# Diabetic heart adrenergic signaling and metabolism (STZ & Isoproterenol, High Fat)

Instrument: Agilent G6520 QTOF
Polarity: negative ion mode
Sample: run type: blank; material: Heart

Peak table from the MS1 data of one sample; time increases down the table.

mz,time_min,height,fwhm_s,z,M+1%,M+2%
620.594,30.85,5.7e2,22,-,-,-
984.999,30.85,5.4e2,49,-,-,-
696.452,30.88,7.2e2,29,2,67,-
637.210,30.88,6.5e2,47,-,-,-
146.031,30.90,8.7e2,12,-,-,-
208.935,30.92,1.1e3,159,-,-,-
316.881,30.92,1.0e3,69,-,-,-
312.909,30.92,1.0e3,87,-,-,-
693.975,30.92,6.8e2,21,-,-,-
325.026,30.92,6.2e2,9,-,-,-
727.573,30.95,9.8e2,99,-,-,-
380.975,30.95,7.6e2,33,-,-,-
682.590,30.95,5.4e2,40,-,-,-
759.478,30.96,1.3e3,101,-,-,-
875.683,30.96,5.4e2,37,-,-,-
289.060,30.98,1.1e3,32,-,-,-
227.201,31.00,9.2e2,43,-,-,-
282.253,31.00,7.6e2,42,-,-,-
684.455,31.00,6.5e2,27,-,-,-
637.212,31.00,6.5e2,22,-,-,-
423.227,31.00,5.8e2,41,-,-,-
330.982,31.01,7.0e2,9,-,-,-
657.577,31.01,6.8e2,51,-,-,-
280.981,31.01,6.8e2,19,-,-,-
760.482,31.01,5.9e2,9,-,-,-
280.235,31.03,1.0e3,10,-,-,-
188.940,31.03,7.7e2,77,-,-,-
263.007,31.05,1.1e3,77,-,-,-
330.912,31.05,6.1e2,7,-,-,-
422.234,31.06,1.3e3,13,-,-,-
260.919,31.06,7.6e2,60,-,-,-
599.236,31.06,7.0e2,34,-,-,-
233.044,31.08,1.0e3,16,-,-,-
759.981,31.08,1.0e3,60,-,-,-
247.048,31.08,8.6e2,13,-,-,-
285.098,31.08,7.8e2,17,-,-,-
196.904,31.08,6.6e2,50,-,-,-
155.948,31.08,5.6e2,26,-,-,-
778.583,31.10,6.7e2,25,-,-,-
116.929,31.10,6.4e2,88,-,-,-
874.679,31.11,6.7e2,36,-,-,-
691.978,31.13,5.9e2,13,-,-,-
232.999,31.15,9.1e2,16,-,-,-
721.466,31.15,6.6e2,29,-,-,-
367.245,31.15,6.4e2,28,-,-,-
171.103,31.18,6.7e2,35,-,-,-
171.134,31.18,6.3e2,24,-,-,-
230.987,31.20,5.7e2,32,-,-,-
721.961,31.20,5.5e2,44,-,-,-
280.901,31.21,5.9e2,6,-,-,-
280.237,31.25,1.1e3,147,-,-,-
332.271,31.26,7.7e2,67,-,-,-
286.913,31.28,1.0e3,58,-,-,-
796.483,31.28,6.9e2,23,2,58,-
773.487,31.30,1.1e3,95,-,-,-
247.054,31.30,7.4e2,7,-,-,-
311.171,31.31,8.6e2,21,-,-,-
241.218,31.31,8.1e2,33,-,-,-
709.454,31.31,7.2e2,8,-,-,-
173.960,31.31,7.0e2,12,-,-,-
1025.352,31.31,5.3e2,8,-,-,-
289.061,31.33,1.1e3,11,-,-,-
709.462,31.33,7.5e2,20,-,-,-
784.491,31.33,6.1e2,57,-,-,-
515.279,31.33,5.5e2,37,-,-,-
734.471,31.35,1.3e3,80,-,-,-
760.486,31.35,8.3e2,21,-,-,-
721.468,31.35,5.4e2,13,-,-,-
284.268,31.36,8.1e2,22,-,-,-
691.970,31.36,5.7e2,10,-,-,-
111.002,31.36,5.3e2,14,-,-,-
280.982,31.40,6.0e2,4,-,-,-
174.059,31.40,5.6e2,39,-,-,-
232.999,31.41,9.3e2,15,-,-,-
227.204,31.41,7.3e2,18,-,-,-
177.042,31.41,7.1e2,40,-,-,-
288.909,31.43,6.8e2,19,-,-,-
636.210,31.43,5.5e2,59,-,-,-
141.017,31.45,6.7e2,6,-,-,-
702.527,31.45,6.2e2,24,-,-,-
735.475,31.46,8.0e2,38,-,-,-
657.585,31.46,6.1e2,11,-,-,-
796.491,31.46,5.9e2,18,-,-,-
727.578,31.48,1.1e3,40,-,-,-
110.999,31.48,7.1e2,7,-,-,-
749.484,31.48,5.6e2,21,-,-,-
286.912,31.50,9.9e2,21,-,-,-
519.113,31.50,6.0e2,22,-,-,-
480.971,31.50,5.3e2,58,-,-,-
721.460,31.51,7.1e2,34,-,-,-
302.929,31.51,6.8e2,16,-,-,-
423.232,31.51,6.7e2,14,-,-,-
318.879,31.51,5.3e2,10,-,-,-
795.980,31.55,1.1e3,134,-,-,-
325.182,31.55,9.3e2,10,-,-,-
380.902,31.55,5.5e2,17,-,-,-
316.880,31.56,9.0e2,17,-,-,-
280.987,31.56,8.0e2,18,-,-,-
314.907,31.56,5.8e2,25,-,-,-
673.478,31.56,5.4e2,16,-,-,-
